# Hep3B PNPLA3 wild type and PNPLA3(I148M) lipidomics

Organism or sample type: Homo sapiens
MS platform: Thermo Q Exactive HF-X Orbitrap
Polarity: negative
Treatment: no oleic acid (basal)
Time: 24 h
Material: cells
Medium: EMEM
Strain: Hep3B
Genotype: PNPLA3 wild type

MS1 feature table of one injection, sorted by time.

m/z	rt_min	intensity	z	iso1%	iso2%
1456.0341	11.58	1.6e5	1	101	-
1446.0507	11.58	1.1e5	1	103	-
825.5499	11.58	1.0e5	-	-	-
1593.0834	11.59	9.5e4	1	142	-
1566.0691	11.59	6.1e4	-	-	-
1568.0881	11.61	2.6e5	1	84	46
743.6325	11.61	9.2e4	-	-	-
1011.1996	11.61	7.4e4	-	-	-
1543.0696	11.61	7.4e4	-	-	-
848.4857	11.61	5.8e4	-	-	-
1526.0373	11.62	9.1e4	-	-	-
962.4713	11.62	7.4e4	-	-	-
220.8773	11.62	6.7e4	-	-	-
1536.1131	11.62	5.9e4	-	-	-
527.4667	11.62	5.4e4	-	-	-
777.6328	11.64	3.0e5	-	-	-
878.5164	11.64	2.7e5	1	71	-
735.5820	11.64	1.7e5	-	-	-
1623.0634	11.64	1.3e5	1	51	-
1574.0419	11.64	1.2e5	1	57	-
746.4316	11.64	1.2e5	-	-	-
407.1691	11.64	1.0e5	-	-	-
817.2952	11.64	1.0e5	-	-	-
803.8453	11.64	9.3e4	-	-	-
202.6324	11.64	7.9e4	-	-	-
824.4858	11.64	7.4e4	-	-	-
474.2864	11.64	5.3e4	-	-	-
1552.0569	11.65	3.1e5	1	92	55
299.9191	11.65	1.7e5	-	-	-
876.4993	11.65	1.7e5	-	-	-
900.4981	11.65	1.5e5	-	-	-
1595.1057	11.65	1.3e5	-	-	-
895.4863	11.65	1.3e5	-	-	-
740.8970	11.65	1.0e5	-	-	-
810.9555	11.65	1.0e5	-	-	-
1012.2012	11.65	7.4e4	-	-	-
747.6163	11.66	2.7e5	-	-	-
1482.0528	11.66	1.9e5	1	89	42
870.4821	11.66	1.8e5	1	44	-
481.3323	11.66	1.6e5	1	38	-
723.4972	11.66	1.3e5	1	63	-
742.6314	11.66	1.1e5	-	-	-
860.5868	11.66	1.1e5	-	-	-
719.5858	11.66	1.1e5	-	-	-
397.3687	11.66	9.6e4	-	-	-
831.6467	11.66	7.1e4	-	-	-
856.5092	11.66	5.7e4	-	-	-
734.6866	11.68	1.1e5	-	-	-
715.6103	11.68	1.1e5	-	-	-
1578.0685	11.68	1.0e5	1	92	-
842.5812	11.68	1.0e5	-	-	-
226.9782	11.68	1.0e5	-	-	-
800.5433	11.68	9.4e4	-	-	-
900.5703	11.68	7.4e4	-	-	-
202.6375	11.68	6.9e4	-	-	-
727.6009	11.68	5.3e4	-	-	-
864.5766	11.69	3.7e5	-	-	-
1542.0705	11.69	9.4e4	-	-	-
214.1346	11.71	1.5e5	-	-	-
705.5263	11.71	1.1e5	-	-	-
736.5824	11.71	9.5e4	-	-	-
812.5816	11.71	6.3e4	-	-	-
249.9635	11.71	5.8e4	-	-	-
841.5791	11.72	3.2e5	-	-	-
858.5257	11.72	3.0e5	1	40	-
1522.0957	11.72	9.9e4	-	-	-
891.5945	11.72	6.8e4	-	-	-
1563.1328	11.74	1.6e5	1	75	-
1493.1273	11.75	1.0e5	-	-	-
904.5323	11.75	6.7e4	-	-	-
280.9831	11.75	6.6e4	-	-	-
702.5878	11.75	5.5e4	-	-	-
1550.2140	11.77	2.3e5	1	93	50
965.1967	11.77	2.3e5	-	-	-
967.1951	11.77	1.7e5	-	-	-
1555.1647	11.77	1.4e5	1	76	-
904.6070	11.77	1.1e5	-	-	-
1589.1486	11.77	8.7e4	1	115	-
797.1975	11.78	1.5e5	-	-	-
933.5796	11.78	1.5e5	1	54	-
795.5919	11.78	1.2e5	-	-	-
1529.1480	11.78	1.0e5	1	81	-
798.1903	11.78	6.4e4	-	-	-
798.0280	11.80	1.3e5	-	-	-
791.0833	11.80	1.3e5	-	-	-
804.2048	11.80	1.1e5	-	-	-
966.1978	11.81	1.7e5	-	-	-
798.6941	11.81	1.0e5	-	-	-
1581.1806	11.83	2.7e5	1	93	71
927.5626	11.83	1.2e5	1	64	-
820.5108	11.83	8.7e4	-	-	-
207.1490	11.83	5.8e4	-	-	-
1543.1663	11.84	2.7e5	1	98	41
214.3690	11.84	1.8e5	-	-	-
1613.1559	11.84	1.6e5	-	-	-
758.5794	11.84	1.1e5	-	-	-
964.5514	11.84	1.1e5	-	-	-
968.1954	11.84	1.1e5	-	-	-
770.5686	11.84	1.1e5	-	-	-
676.4926	11.84	9.9e4	-	-	-
828.1306	11.84	8.3e4	-	-	-
787.5720	11.84	8.2e4	-	-	-
285.0651	11.84	7.9e4	-	-	-
207.1442	11.84	7.4e4	-	-	-
877.1440	11.84	7.2e4	-	-	-
294.1795	11.84	6.2e4	-	-	-
859.5524	11.85	3.8e5	1	28	-
1574.1346	11.85	2.8e5	1	102	54
829.0225	11.85	1.0e5	-	-	-
790.1636	11.85	8.9e4	-	-	-
853.6281	11.85	8.7e4	-	-	-
828.1499	11.85	7.8e4	-	-	-
1026.1624	11.85	7.7e4	-	-	-
214.3647	11.87	2.0e5	-	-	-
904.5374	11.87	8.9e4	-	-	-
1099.3427	11.87	8.0e4	-	-	-
837.5877	11.87	7.7e4	-	-	-
731.5427	11.88	3.7e5	1	31	-
582.5105	11.88	3.0e5	1	44	-
920.5645	11.88	2.2e5	1	49	-
899.5656	11.88	1.9e5	1	56	-
1612.1526	11.88	1.8e5	-	-	-
958.5336	11.88	1.3e5	-	-	-
650.4975	11.88	1.3e5	-	-	-
790.9763	11.88	9.5e4	-	-	-
1638.1644	11.88	7.7e4	-	-	-
1536.1115	11.90	1.5e5	-	-	-
790.6276	11.90	1.1e5	3	83	-
1614.1576	11.90	8.8e4	-	-	-
1600.1491	11.91	1.3e5	1	93	57
926.5351	11.91	1.2e5	-	-	-
1577.1460	11.91	8.5e4	-	-	-
787.5971	11.91	7.8e4	-	-	-
1598.1386	11.91	7.8e4	-	-	-
297.0470	11.93	2.7e5	-	-	-
920.5168	11.93	1.1e5	1	68	-
862.5958	11.93	9.5e4	-	-	-
300.0965	11.93	5.0e4	-	-	-
225.0249	11.94	3.3e5	-	-	-
240.0584	11.94	2.9e5	-	-	-
857.6014	11.94	2.3e5	-	-	-
241.0564	11.94	2.2e5	-	-	-
708.5462	11.94	2.0e5	-	-	-
851.5637	11.94	1.4e5	-	-	-
836.5825	11.94	1.4e5	-	-	-
387.0977	11.94	1.2e5	-	-	-
1562.1289	11.94	1.1e5	-	-	-
1587.1357	11.94	8.2e4	-	-	-
875.5643	11.96	2.8e5	-	-	-
794.5718	11.96	2.6e5	-	-	-
849.5499	11.97	3.3e5	-	-	-
1548.1084	11.97	1.6e5	1	121	99
467.4468	11.97	1.5e5	-	-	-
1537.1170	11.97	1.5e5	1	56	-
1524.0995	11.97	1.2e5	1	55	-
923.5830	11.97	1.1e5	-	-	-
741.4884	11.97	9.4e4	-	-	-
1517.1305	11.97	9.4e4	1	84	-
843.5375	11.97	8.2e4	-	-	-
757.5589	11.97	7.8e4	-	-	-
1523.0990	11.97	7.1e4	-	-	-
221.1544	11.97	6.3e4	-	-	-
1486.0834	11.98	8.2e4	-	-	-
1510.0842	12.00	2.0e5	1	84	69
770.4960	12.00	1.2e5	-	-	-
760.5512	12.00	8.0e4	-	-	-
727.6010	12.00	7.4e4	-	-	-
955.5521	12.01	3.1e5	1	45	-
1530.0530	12.01	2.9e5	1	87	80
894.4816	12.01	2.4e5	1	43	-
900.4981	12.01	2.2e5	1	44	-
1506.0529	12.01	1.4e5	1	83	-
1223.7620	12.01	1.3e5	1	70	-
937.5808	12.01	1.2e5	-	-	-
878.5130	12.01	1.2e5	-	-	-
339.1997	12.01	8.3e4	-	-	-
1578.0669	12.01	4.9e4	-	-	-
764.1284	12.03	1.5e5	3	161	-
770.7195	12.03	1.3e5	-	-	-
758.4043	12.03	1.2e5	-	-	-
764.8995	12.03	1.0e5	-	-	-
1653.0933	12.03	1.0e5	1	124	90
1496.0591	12.03	6.2e4	-	-	-
1469.0396	12.03	5.5e4	-	-	-
511.4734	12.03	5.1e4	-	-	-
412.3878	12.03	4.5e4	-	-	-
798.5284	12.04	1.5e5	1	57	-
756.5562	12.04	1.4e5	-	-	-
481.4627	12.04	1.3e5	-	-	-
736.5506	12.04	9.1e4	-	-	-
426.4035	12.04	7.6e4	-	-	-
848.4855	12.04	7.4e4	-	-	-
440.4188	12.04	6.9e4	-	-	-
473.2825	12.06	1.8e5	-	-	-
1551.1145	12.06	1.0e5	-	-	-
233.9302	12.06	7.7e4	-	-	-
771.4984	12.06	7.0e4	-	-	-
1554.0566	12.06	6.8e4	-	-	-
1557.0781	12.06	5.6e4	-	-	-
1478.8720	12.07	1.0e5	1	63	-
672.4980	12.07	9.6e4	-	-	-
867.5956	12.09	2.3e5	1	35	-
884.5645	12.10	2.2e5	-	-	-
439.4156	12.10	1.8e5	-	-	-
715.6124	12.10	7.5e4	-	-	-
297.1622	12.10	6.7e4	-	-	-
831.6467	12.10	6.5e4	-	-	-
698.5137	12.10	5.0e4	-	-	-
796.5117	12.11	2.3e5	1	52	-
758.6503	12.11	2.0e5	1	30	-
806.5555	12.11	7.6e4	-	-	-
236.1051	12.11	7.2e4	-	-	-
966.1956	12.11	6.5e4	-	-	-
744.5969	12.11	5.5e4	-	-	-
202.9283	12.11	4.6e4	-	-	-
1026.1638	12.13	5.1e4	-	-	-
1525.1033	12.13	4.8e4	-	-	-
825.6342	12.14	2.6e5	1	52	-
848.5438	12.14	1.2e5	-	-	-
908.5644	12.14	6.0e4	-	-	-
527.3388	12.14	4.4e4	-	-	-
757.6469	12.16	3.4e5	-	-	-
499.4355	12.16	6.5e4	-	-	-
207.0883	12.16	5.7e4	-	-	-
1498.0806	12.16	4.6e4	1	100	-
668.5473	12.17	3.1e5	1	39	-
1275.7940	12.17	1.7e5	1	79	40
474.2862	12.17	6.9e4	-	-	-
583.2549	12.17	6.4e4	-	-	-
753.5684	12.17	6.1e4	-	-	-
748.6153	12.17	5.8e4	-	-	-
752.1449	12.17	5.7e4	-	-	-
242.1759	12.17	5.4e4	-	-	-
650.1927	12.17	5.4e4	-	-	-
840.6178	12.17	5.3e4	-	-	-
870.4794	12.17	4.2e4	-	-	-
696.4878	12.19	2.7e5	1	51	-
425.4001	12.19	1.7e5	-	-	-
846.5271	12.19	1.5e5	1	37	-
888.4986	12.19	1.2e5	1	65	-
621.5209	12.19	8.6e4	-	-	-
737.6785	12.19	8.5e4	-	-	-
608.5064	12.19	7.9e4	-	-	-
651.4686	12.19	7.1e4	-	-	-
626.5368	12.19	5.5e4	-	-	-
329.2332	12.19	4.4e4	-	-	-
882.4819	12.20	1.2e5	-	-	-
719.5863	12.20	7.7e4	-	-	-
860.5498	12.20	5.3e4	-	-	-
861.5929	12.20	4.5e4	1	78	-
242.9943	12.20	4.3e4	-	-	-
311.2226	12.20	4.1e4	-	-	-
735.5191	12.22	2.1e5	1	34	-
1122.7161	12.22	1.8e5	1	58	29
934.6471	12.22	1.5e5	1	58	-
762.5368	12.22	1.4e5	-	-	-
249.9780	12.22	1.4e5	-	-	-
788.5900	12.22	1.1e5	-	-	-
790.5930	12.22	7.2e4	-	-	-
482.3355	12.22	6.5e4	-	-	-
877.5744	12.22	5.3e4	-	-	-
711.6521	12.22	4.6e4	-	-	-
239.0594	12.22	4.5e4	-	-	-
295.2276	12.22	4.1e4	-	-	-
762.6001	12.23	1.9e5	-	-	-
242.9433	12.23	1.7e5	-	-	-
638.4981	12.23	1.1e5	-	-	-
742.6324	12.23	7.6e4	-	-	-
280.9829	12.23	6.4e4	-	-	-
511.4732	12.23	5.5e4	-	-	-
738.6804	12.23	5.4e4	-	-	-
482.4662	12.23	5.1e4	-	-	-
285.2072	12.23	4.0e4	-	-	-
570.5104	12.25	1.6e5	1	45	-
859.5896	12.25	1.5e5	1	58	-
930.6237	12.25	7.5e4	1	53	-
220.8771	12.25	5.7e4	-	-	-
806.6685	12.25	4.9e4	-	-	-
761.5351	12.26	3.8e5	-	-	-
736.5849	12.26	8.9e4	-	-	-
770.5750	12.26	8.0e4	-	-	-
214.3691	12.26	7.3e4	-	-	-
212.9105	12.26	5.8e4	-	-	-
203.0596	12.26	5.7e4	-	-	-
720.5890	12.26	4.9e4	-	-	-
763.5387	12.26	4.9e4	-	-	-
875.5660	12.27	3.0e5	1	54	-
902.5146	12.27	1.9e5	1	59	28
880.5325	12.27	1.9e5	1	56	-
763.6023	12.27	1.6e5	-	-	-
896.4994	12.27	1.4e5	1	64	-
795.5833	12.27	6.8e4	-	-	-
304.9140	12.27	5.0e4	-	-	-
1452.8579	12.27	4.9e4	-	-	-
1038.4891	12.27	4.1e4	-	-	-
248.9726	12.29	1.0e5	-	-	-
964.4849	12.29	6.1e4	1	78	-
277.1445	12.29	4.1e4	-	-	-
871.5507	12.29	3.9e4	-	-	-
206.9722	12.30	7.2e4	-	-	-
264.9344	12.30	4.0e4	-	-	-
212.9788	12.32	2.8e5	-	-	-
815.6043	12.32	2.5e5	-	-	-
826.6349	12.32	1.4e5	1	32	-
811.5781	12.32	1.0e5	-	-	-
970.5007	12.32	9.2e4	-	-	-
407.1688	12.32	6.5e4	-	-	-
228.9054	12.32	6.1e4	-	-	-
310.9310	12.32	5.4e4	-	-	-
384.9356	12.32	4.1e4	-	-	-
329.0326	12.33	7.8e4	-	-	-
1410.8452	12.33	6.8e4	1	86	-
397.3686	12.33	6.0e4	-	-	-
316.9477	12.33	4.2e4	-	-	-
226.9782	12.35	1.7e5	-	-	-
271.0160	12.35	9.5e4	-	-	-
1233.7836	12.35	5.8e4	1	67	-
299.9190	12.36	1.3e5	-	-	-
249.9636	12.36	1.3e5	-	-	-
226.9656	12.36	7.2e4	-	-	-
799.5502	12.38	3.0e5	1	74	-
769.5723	12.38	1.3e5	-	-	-
484.9998	12.38	9.0e4	-	-	-
1032.5386	12.38	4.0e4	1	66	-
687.4970	12.39	3.0e5	1	49	15
922.5794	12.39	1.9e5	-	-	-
698.5138	12.39	8.8e4	-	-	-
1249.7779	12.39	8.7e4	1	75	-
300.0965	12.39	8.5e4	-	-	-
690.5079	12.39	5.9e4	-	-	-
910.5787	12.39	5.3e4	-	-	-
1275.7932	12.39	4.9e4	1	91	-
822.5270	12.39	4.8e4	-	-	-
990.5665	12.39	4.0e4	1	71	-
979.5606	12.41	5.7e4	-	-	-
960.6624	12.41	5.1e4	-	-	-
784.5120	12.41	4.2e4	-	-	-
838.5973	12.42	3.8e5	1	54	-
724.5297	12.42	8.7e4	1	38	-
834.5725	12.42	4.3e4	-	-	-
1207.7676	12.44	2.5e5	1	72	-
911.5741	12.44	1.6e5	1	52	-
762.5665	12.45	1.8e5	1	46	-
905.5568	12.45	1.1e5	-	-	-
713.5127	12.45	1.1e5	-	-	-
509.4939	12.45	7.8e4	-	-	-
562.5199	12.47	1.3e5	-	-	-
809.5155	12.47	9.3e4	-	-	-
981.5687	12.47	8.7e4	-	-	-
914.5353	12.48	2.5e5	1	42	-
946.5807	12.48	1.8e5	-	-	-
801.6136	12.48	1.6e5	-	-	-
1509.1580	12.50	3.3e5	1	95	53
892.5413	12.50	1.5e5	-	-	-
1612.1519	12.50	1.4e5	1	106	-
908.5204	12.51	3.1e5	1	61	-
1535.1720	12.51	2.6e5	1	103	-
778.1849	12.51	2.0e5	2	102	-
1639.1685	12.51	1.5e5	-	-	-
772.2708	12.52	2.6e5	-	-	-
1474.0853	12.52	1.7e5	-	-	-
495.4787	12.52	1.2e5	-	-	-
1606.1255	12.54	3.0e5	1	85	-
773.2604	12.54	1.1e5	-	-	-
1647.1397	12.55	3.3e5	1	105	-
778.4523	12.55	2.6e5	2	136	-
1500.0987	12.55	2.1e5	1	126	-
1640.1823	12.55	2.0e5	-	-	-
784.9278	12.57	2.8e5	-	-	-
919.5615	12.57	2.2e5	-	-	-
811.3113	12.58	3.1e5	-	-	-
804.3879	12.58	2.9e5	-	-	-
940.5507	12.58	2.8e5	1	56	-
302.8324	12.58	2.0e5	-	-	-
769.5446	12.60	2.1e5	-	-	-
201.2739	12.60	1.1e5	-	-	-
201.3945	12.61	3.2e5	-	-	-
1526.1121	12.61	3.2e5	1	60	-
201.4000	12.61	2.4e5	-	-	-
1578.1458	12.61	1.8e5	-	-	-
302.8277	12.61	1.8e5	-	-	-
821.5676	12.63	3.8e5	-	-	-
918.5550	12.63	3.1e5	-	-	-
1576.1330	12.65	3.4e5	1	98	-
1564.2714	12.65	2.1e5	-	-	-
822.5680	12.67	2.7e5	-	-	-
837.6118	12.67	1.6e5	-	-	-
803.5659	12.68	2.2e5	-	-	-
888.5368	12.70	3.2e5	-	-	-
214.3632	12.71	3.4e5	-	-	-
649.5143	12.71	3.0e5	-	-	-
1658.1583	12.73	1.9e5	1	89	-
1598.1381	12.73	1.5e5	-	-	-
940.5510	12.74	2.9e5	-	-	-
806.0185	12.74	2.6e5	-	-	-
960.5516	12.74	1.7e5	-	-	-
207.6481	12.74	1.5e5	-	-	-
207.6530	12.74	1.3e5	-	-	-
830.1581	12.76	1.8e5	3	203	-
963.6287	12.76	1.5e5	-	-	-
